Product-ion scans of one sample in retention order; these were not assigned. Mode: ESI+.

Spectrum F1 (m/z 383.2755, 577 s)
120.0832;5 121.1018;6 126.0580;5 132.9917;7 157.1392;7 178.0875;8 180.1025;6 181.0885;7 206.1171;17 208.1000;5 225.1624;6 227.1108;7 234.1142;24 235.1456;6 236.1273;5 263.1015;12 285.1437;5 291.1673;39 293.1785;7 308.2077;4 309.1764;5 336.1924;5 336.2275;28 337.2343;14 365.2055;8 381.1898;7 381.2851;39 383.2776;100

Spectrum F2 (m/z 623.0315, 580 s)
125.9937;4 245.9335;4 269.9352;4 287.9485;4 289.9458;6 290.9257;4 329.9580;4 331.9574;7 333.9485;4 351.9597;8 353.9533;5 373.9646;5 393.9699;20 395.9643;6 413.9758;15 415.9702;14 455.9868;19 457.9830;7 475.9919;20 477.9896;38 478.9888;4 540.0062;97 541.0118;11 558.0165;34 559.0230;4 602.0272;4 623.0318;100

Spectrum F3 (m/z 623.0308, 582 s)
269.9359;4 274.9337;4 287.9462;4 289.9408;7 290.9279;6 291.9361;5 309.9515;4 329.9587;4 331.9528;10 333.9478;5 351.9577;12 353.9571;6 391.9784;4 393.9703;24 395.9680;5 411.9845;4 413.9770;13 415.9729;16 455.9870;21 457.9822;7 475.9918;25 477.9881;41 478.9861;6 540.0054;100 541.0099;12 558.0173;38 559.0184;4 623.0322;88

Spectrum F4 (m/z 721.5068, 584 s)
146.0285;2 171.0803;1 184.0778;2 250.0988;1 261.1631;2 322.1146;2 322.2231;1 345.1359;1 359.1701;1 367.2182;2 437.2133;2 464.2895;2 507.1287;1 544.2682;2 577.5019;1 592.2200;2 685.3231;1 718.2626;1 721.5064;100

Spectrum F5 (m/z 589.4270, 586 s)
135.0034;1 310.3065;1 587.5475;13 589.4283;100

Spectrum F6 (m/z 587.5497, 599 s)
111.0153;3 132.9859;3 135.1266;3 144.0666;4 251.0363;4 358.1731;3 373.1577;3 455.9880;4 460.2320;4 558.0187;7 587.5468;100

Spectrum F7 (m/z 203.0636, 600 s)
117.0626;5 119.0624;5 123.0828;4 144.0620;12 146.0638;6 148.0978;5 156.1730;6 161.0984;6 163.0375;6 163.0970;6 164.0377;4 165.1353;6 170.0827;8 186.1069;4 187.0350;4 188.0392;5 201.0734;6 203.0635;100

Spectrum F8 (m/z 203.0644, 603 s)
104.0535;4 105.0462;5 107.0629;4 122.0675;4 122.0824;4 132.0690;5 144.0863;4 145.0762;6 147.0952;5 156.1778;10 159.0946;4 163.0307;7 164.0402;7 178.1269;4 185.1087;5 187.1158;5 188.0428;9 203.0620;100

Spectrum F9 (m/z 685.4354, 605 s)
132.9884;4 135.0083;2 209.1682;3 239.1411;2 272.1610;3 282.2755;5 310.3082;4 323.0691;2 329.0873;2 329.1535;3 355.1499;2 372.1403;2 382.1036;2 409.2372;4 409.3846;2 441.2639;2 459.1708;2 527.2026;2 683.3605;4 683.4194;5 685.4347;100

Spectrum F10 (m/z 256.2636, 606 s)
95.0868;8 99.0344;4 102.0898;13 110.0730;4 116.1113;15 120.0792;4 126.0688;4 137.0816;4 154.0860;5 155.0671;11 158.1555;4 159.0149;5 174.1087;5 175.1118;5 184.1116;4 190.1064;5 199.0859;4 199.1378;4 210.1123;9 212.1273;15 212.2382;5 215.1366;4 229.0653;11 256.2621;100

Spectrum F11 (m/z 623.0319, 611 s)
125.9929;4 247.9341;4 289.9427;6 291.9389;5 292.9203;4 309.9500;4 331.9529;12 349.9622;4 351.9617;8 353.9569;5 393.9680;19 395.9637;5 411.9753;4 413.9789;11 415.9720;14 455.9888;19 457.9837;7 475.9925;20 477.9891;42 478.9798;6 540.0057;100 541.0112;13 558.0171;34 559.0203;7 623.0324;94

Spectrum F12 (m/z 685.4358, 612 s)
173.1008;1 205.1096;1 243.1351;1 294.1809;1 311.3183;1 337.2812;1 343.1371;1 356.1597;1 368.2204;1 409.2425;2 410.2513;1 442.1132;1 479.1947;1 544.2619;1 570.9907;1 609.4051;1 682.3083;1 685.4345;100

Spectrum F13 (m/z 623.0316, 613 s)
204.9752;4 269.9363;8 287.9433;5 289.9434;7 309.9497;4 311.9478;5 329.9568;5 331.9536;10 333.9431;4 351.9597;9 352.9429;4 353.9558;5 373.9673;5 393.9681;26 395.9680;5 413.9748;14 415.9696;14 416.9617;4 455.9873;21 457.9809;7 475.9918;22 477.9874;34 478.9892;5 540.0059;100 541.0062;11 558.0167;32 559.0178;4 623.0319;83

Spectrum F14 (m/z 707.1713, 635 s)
132.9870;7 145.0612;5 167.0561;6 223.0668;18 224.0712;9 225.0693;12 285.0115;6 299.0592;23 300.0606;12 301.0604;15 313.0254;6 355.0722;9 356.0709;13 357.0658;40 358.0695;14 359.0279;20 360.0275;12 361.0283;12 363.0256;5 371.0933;8 373.0922;7 375.0812;8 381.2999;8 431.0822;7 446.1097;6 606.2962;5 705.3560;11 707.1708;100

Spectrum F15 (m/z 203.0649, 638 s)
96.0445;5 134.0698;10 162.0390;9 163.0327;15 186.0465;7 187.1004;5 188.0464;10 189.0342;5 201.0516;5 203.0649;100

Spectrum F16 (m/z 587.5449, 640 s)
104.0017;4 128.0750;5 132.9873;13 150.1036;4 181.0792;4 183.0913;4 188.0968;4 210.1006;6 217.1224;4 242.1630;4 245.1206;5 301.1517;4 359.1305;5 451.1856;4 475.3710;4 558.0370;7 587.5463;100

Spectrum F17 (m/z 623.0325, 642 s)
245.9361;4 247.9318;5 248.9796;5 287.9457;6 289.9423;8 290.9297;4 291.9447;6 329.9527;5 331.9552;13 351.9587;10 352.9433;7 353.9591;5 371.9678;5 373.9597;4 393.9702;20 413.9798;16 415.9714;17 455.9879;19 457.9852;10 475.9917;23 476.9977;5 477.9908;46 478.9902;9 540.0074;99 541.0084;14 558.0165;40 621.4161;4 623.0321;100

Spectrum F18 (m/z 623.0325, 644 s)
132.9914;4 204.9711;5 287.9486;5 289.9438;6 290.9250;5 311.9483;4 329.9561;5 331.9548;19 349.9640;4 351.9583;12 353.9559;5 373.9603;5 393.9675;28 395.9637;8 411.9815;4 413.9804;14 414.9641;5 415.9725;15 416.9600;4 455.9888;17 457.9789;6 475.9952;25 477.9918;41 520.0020;5 540.0052;100 541.0085;14 558.0126;26 623.0319;98

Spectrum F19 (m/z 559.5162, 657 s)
130.0873;1 132.9871;5 176.0567;2 203.0710;2 224.1279;2 244.1355;1 293.1366;2 296.0388;2 300.9914;2 313.1613;2 514.3690;2 557.2242;2 557.2886;2 559.5158;100

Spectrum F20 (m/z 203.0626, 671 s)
113.0369;7 118.0697;5 119.0648;6 123.0838;5 135.9874;6 144.0615;7 144.0793;6 146.0783;7 158.1146;6 159.1022;6 159.1260;9 170.0840;16 187.0440;9 188.0373;15 203.0634;100

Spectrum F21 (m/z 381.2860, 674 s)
112.0778;20 115.1297;6 126.0993;8 149.0595;6 178.0870;13 180.1043;7 181.1125;8 182.1180;8 200.0289;7 206.1192;17 225.1514;12 234.1127;33 235.1195;8 236.1284;17 259.0690;6 263.1742;6 265.1519;10 279.1713;19 291.0864;5 291.1690;100 292.1727;12 293.1883;7 295.1893;6 322.2084;8 336.2266;67 337.2326;10 338.2355;9 381.2845;98

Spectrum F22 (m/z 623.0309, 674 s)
125.9952;7 183.9582;5 267.9389;5 269.9399;6 289.9365;6 290.9242;6 309.9563;6 329.9618;9 331.9555;19 351.9586;10 352.9377;6 391.9736;6 393.9706;17 413.9771;19 415.9777;15 434.9647;6 455.9905;19 457.9911;12 475.9958;15 477.9879;42 494.0114;13 540.0060;100 541.0072;15 542.0119;8 558.0160;35 559.0176;6 620.4261;7 623.0300;95

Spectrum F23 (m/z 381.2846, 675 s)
112.0764;13 126.0935;20 132.9893;21 150.0947;7 154.9716;8 157.1357;20 178.0865;8 180.1011;14 181.1047;8 194.0853;8 206.1122;9 219.1446;12 225.1612;18 234.1129;33 236.1289;16 263.1362;17 264.1776;7 279.1689;21 291.1374;11 291.1716;77 292.1689;18 295.2053;8 323.2129;9 334.1958;7 336.1530;10 336.2248;100 337.2267;15 381.2842;99

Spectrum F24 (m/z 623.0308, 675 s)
204.9754;6 245.9456;5 248.9814;5 269.9261;6 274.9424;6 289.9476;7 290.9215;5 292.9201;6 311.9467;7 331.9516;6 333.9467;4 351.9554;10 353.9544;9 373.9601;5 393.9716;15 395.9603;5 413.9733;13 415.9710;6 455.9867;26 457.9764;6 475.9922;21 477.9888;21 479.0027;8 540.0037;100 541.0069;8 558.0178;30 559.0125;7 623.0355;87

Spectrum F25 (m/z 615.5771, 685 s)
99.0984;6 132.9863;6 176.0635;10 198.9963;4 226.0464;4 228.9543;4 283.2646;4 296.0620;4 359.0299;4 377.1133;4 401.0721;4 559.0198;4 559.5240;4 572.9535;4 615.5773;100

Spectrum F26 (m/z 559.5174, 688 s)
123.0824;3 132.9880;12 135.0063;4 162.0322;4 175.0326;4 176.0742;6 238.9505;4 251.0343;7 257.1159;3 272.9548;4 389.2301;4 454.1547;4 470.0780;4 559.5168;100

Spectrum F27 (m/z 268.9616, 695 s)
98.0589;4 112.0741;4 132.9872;22 135.0033;5 155.0909;4 167.1175;4 168.0689;4 168.1030;16 169.1108;4 196.1364;5 204.0269;6 207.1471;9 213.1122;4 224.1283;35 225.1229;7 225.1602;100 226.1423;38 267.1488;5

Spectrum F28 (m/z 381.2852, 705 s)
112.0770;15 126.0946;11 132.9895;9 149.0617;8 175.0315;7 176.0617;10 178.0873;14 178.1232;6 180.1023;17 182.1148;6 206.1151;16 214.9885;7 225.1580;36 234.1098;49 235.1189;6 236.1231;10 241.1233;6 263.1371;10 263.1733;9 279.1690;16 291.1696;76 292.1795;16 308.2072;7 336.1469;7 336.2280;72 337.2355;11 379.2680;7 381.2867;100

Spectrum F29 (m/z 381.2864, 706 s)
112.0744;10 126.0917;19 164.1038;9 176.0744;18 178.1253;12 180.1048;20 182.1190;13 193.1343;8 206.1149;19 208.1024;9 225.1588;13 234.1112;53 235.1151;11 235.1468;12 236.1247;12 250.1438;8 279.1687;18 291.1712;83 292.1732;25 293.1667;8 308.1930;10 308.2351;10 318.2152;9 322.2066;10 336.1445;8 336.2253;83 337.2333;20 381.2827;100

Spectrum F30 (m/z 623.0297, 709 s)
111.0466;6 125.9901;13 132.9913;9 152.0775;8 163.0146;6 191.0850;7 289.9492;9 290.9251;9 291.9382;7 331.9614;8 351.9561;11 353.9563;6 393.9671;18 395.9465;8 395.9794;6 413.9798;9 415.9692;15 455.9950;24 475.9851;20 477.0090;10 477.9833;30 478.9862;11 494.0003;8 540.0066;95 541.0079;8 558.0234;27 621.3649;6 623.0329;100

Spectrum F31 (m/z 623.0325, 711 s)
127.9931;7 175.0282;7 204.9756;8 248.9790;9 267.9409;9 269.9370;8 289.9419;13 332.9333;8 333.9575;7 334.9277;7 352.9401;8 353.9480;7 369.9652;7 393.9709;16 400.1644;7 413.9749;17 415.9713;12 455.9938;11 475.9880;33 477.9841;17 518.3249;7 540.0095;82 541.0134;11 558.0184;19 559.0129;11 559.0486;7 602.0218;9 623.0369;100

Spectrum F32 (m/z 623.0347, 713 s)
144.9829;9 204.9732;13 213.0148;9 232.9202;10 247.9223;14 259.0423;11 270.9909;10 287.9380;9 309.9543;10 331.9557;12 351.9591;14 353.9533;9 373.9612;12 393.9672;29 413.9747;24 415.9756;28 455.9936;21 457.9886;11 475.2429;10 475.9969;21 477.9887;49 478.9903;15 540.0022;75 541.0144;13 553.2462;10 558.0148;50 621.4037;10 623.0283;100

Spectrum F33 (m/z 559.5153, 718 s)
131.0720;4 132.9888;9 191.0358;4 191.0924;4 251.1436;4 280.0408;4 286.0729;4 345.1387;4 557.2670;4 559.5133;100

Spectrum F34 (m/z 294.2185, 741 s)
107.0901;5 125.0707;24 133.1038;5 134.0946;8 137.0733;13 157.0057;5 162.0919;16 162.1256;8 164.9938;10 180.1017;6 191.1181;5 193.1346;11 221.1632;19 237.1220;18 247.1108;6 247.1459;11 248.1470;6 249.1593;100 250.1518;19 270.9645;5 292.1983;14

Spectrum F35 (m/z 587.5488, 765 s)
132.9832;5 134.0231;3 175.0340;15 203.0695;3 228.1018;4 260.1100;4 289.0373;4 381.1806;3 415.0642;4 424.2157;4 437.1862;9 437.9424;3 442.2065;3 462.2224;4 476.1602;4 587.5428;100

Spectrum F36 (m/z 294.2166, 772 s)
95.0145;7 110.0935;8 125.0743;29 133.0890;6 134.0963;14 136.1098;6 137.0732;47 149.0708;5 163.1260;6 176.1144;9 191.1160;8 193.1363;8 221.1644;48 237.1234;6 240.1293;7 247.1450;21 248.1413;10 249.1593;100 250.1651;22 251.1643;7 268.0602;5 292.2000;11 294.2156;51

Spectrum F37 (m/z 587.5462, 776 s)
114.0898;2 132.9838;2 172.0626;2 175.0336;20 178.1211;2 216.0996;2 221.1579;2 227.1555;2 233.0413;1 245.0751;2 255.1277;1 285.1246;2 306.1232;2 421.1945;2 437.1920;5 587.5480;100

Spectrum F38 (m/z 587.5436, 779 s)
175.0310;13 176.0617;3 213.1561;2 213.9999;3 233.0759;2 260.9264;2 285.0353;2 308.0175;2 355.1274;2 377.0837;2 437.0708;2 437.1870;2 585.4108;2 587.5441;100

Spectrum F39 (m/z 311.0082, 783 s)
112.1284;5 152.1076;5 164.9948;7 172.9883;7 175.0354;100 176.0395;19 176.0652;9 177.0718;6 204.0184;9 214.0370;5 216.1283;6 224.1284;7 228.0067;5 229.0416;6 230.0333;15 238.1117;7 266.1405;6 267.1621;5 268.1514;10 268.2899;7 309.1098;5 309.1639;11 309.3231;6

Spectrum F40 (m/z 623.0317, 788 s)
269.9373;7 274.9316;4 287.9472;4 289.9451;8 291.9409;6 309.9489;4 329.9578;6 331.9550;15 333.9487;4 351.9584;9 352.9461;4 353.9592;6 393.9714;26 395.9623;4 413.9757;14 415.9711;14 455.9857;24 457.9815;6 475.9916;26 477.9884;47 478.9879;5 495.9961;4 540.0062;96 541.0049;13 558.0167;36 623.0320;100

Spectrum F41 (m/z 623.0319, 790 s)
125.9923;4 287.9438;4 289.9432;5 291.9411;4 331.9529;12 349.9632;4 351.9597;9 353.9552;6 393.9692;22 395.9644;6 413.9739;14 415.9713;14 455.9885;19 457.9853;6 475.9916;28 477.9887;45 540.0056;98 541.0071;11 558.0158;35 559.0204;6 623.0317;100

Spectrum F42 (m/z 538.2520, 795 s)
120.0144;5 145.0692;7 155.0858;10 169.1346;7 184.0692;5 185.1331;5 210.1259;5 227.0996;6 231.1186;6 232.0705;6 239.1400;5 280.9314;5 317.8925;6 340.2025;7 399.8997;6 404.4883;5 407.0720;5 425.9351;5 449.4920;6 473.1783;5 478.1809;5 478.9592;7 498.0001;5 498.3008;5 520.2396;5 534.2465;5 536.2336;12 538.2524;100

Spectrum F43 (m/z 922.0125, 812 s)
102.0554;2 116.0740;2 147.0748;4 167.0430;3 168.0706;5 186.0785;5 203.1059;3 204.0849;4 229.1506;3 244.1269;3 274.0903;11 286.1370;3 292.1034;4 305.0262;2 316.1251;3 392.1639;2 461.1638;2 569.0118;3 622.0267;10 661.2330;3 662.6635;3 677.9813;3 697.4434;3 731.2378;2 733.2615;2 790.0046;3 871.1037;3 922.0132;100

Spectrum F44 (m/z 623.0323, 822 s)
287.9475;5 289.9432;6 290.9290;4 291.9383;4 329.9577;4 331.9555;13 333.9507;4 349.9646;3 351.9597;9 353.9552;5 391.9733;4 393.9694;22 395.9663;4 413.9756;16 415.9724;12 455.9854;23 457.9818;6 475.9937;22 477.9886;40 478.9888;5 540.0063;100 541.0092;11 558.0170;37 559.0187;5 623.0312;92

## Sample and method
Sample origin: Cutibacterium acnes
Mass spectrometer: maXis
Preparation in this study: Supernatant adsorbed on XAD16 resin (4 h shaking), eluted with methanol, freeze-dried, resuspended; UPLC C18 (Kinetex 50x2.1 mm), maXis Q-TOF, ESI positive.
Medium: BHI liquid medium
Treatment: monoculture
Material: culture supernatant XAD16 extract
Strain: KPA171202
Method: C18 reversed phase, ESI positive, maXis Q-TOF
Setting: anaerobic culture
Title: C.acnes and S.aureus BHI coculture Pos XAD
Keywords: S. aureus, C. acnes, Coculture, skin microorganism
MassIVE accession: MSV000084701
